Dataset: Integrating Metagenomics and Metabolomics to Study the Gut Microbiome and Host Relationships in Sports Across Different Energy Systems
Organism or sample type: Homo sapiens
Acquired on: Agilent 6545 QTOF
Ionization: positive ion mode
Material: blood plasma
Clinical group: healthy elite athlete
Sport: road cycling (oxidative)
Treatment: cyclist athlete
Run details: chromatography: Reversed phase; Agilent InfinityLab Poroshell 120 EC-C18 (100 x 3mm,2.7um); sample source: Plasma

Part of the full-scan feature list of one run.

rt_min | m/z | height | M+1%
15.13 | 840.587 | 1.3e3 | -
15.15 | 755.542 | 8.5e3 | -
15.15 | 856.585 | 8.2e3 | 65
15.15 | 846.540 | 7.9e3 | 43
15.15 | 764.560 | 6.9e3 | 57
15.15 | 746.570 | 6.6e3 | -
15.15 | 337.200 | 4.5e3 | -
15.15 | 798.563 | 4.2e3 | -
15.15 | 797.588 | 3.8e3 | -
15.15 | 802.536 | 3.8e3 | 71
15.15 | 773.622 | 3.4e3 | -
15.15 | 825.552 | 3.3e3 | 46
15.15 | 753.583 | 3.1e3 | -
15.15 | 814.572 | 3.0e3 | -
15.15 | 778.577 | 2.8e3 | -
15.15 | 537.414 | 2.3e3 | -
15.15 | 776.571 | 2.1e3 | -
15.15 | 794.515 | 2.0e3 | -
15.15 | 779.598 | 1.8e3 | -
15.15 | 848.642 | 1.8e3 | -
15.15 | 520.408 | 1.8e3 | -
15.15 | 767.630 | 1.7e3 | -
15.15 | 844.617 | 1.6e3 | -
15.15 | 748.584 | 1.5e3 | -
15.15 | 825.651 | 1.5e3 | -
15.16 | 757.620 | 7.9e3 | -
15.16 | 584.475 | 3.8e3 | -
15.16 | 747.609 | 3.7e3 | -
15.16 | 798.630 | 3.5e3 | -
15.16 | 664.457 | 2.0e3 | -
15.16 | 779.606 | 1.8e3 | -
15.16 | 842.567 | 1.7e3 | -
15.16 | 468.389 | 1.7e3 | -
15.16 | 775.631 | 1.6e3 | -
15.16 | 850.671 | 1.5e3 | -
15.16 | 680.484 | 1.3e3 | -
15.18 | 774.591 | 6.1e3 | -
15.18 | 508.458 | 3.9e3 | -
15.18 | 347.281 | 2.7e3 | -
15.18 | 824.612 | 2.2e3 | -
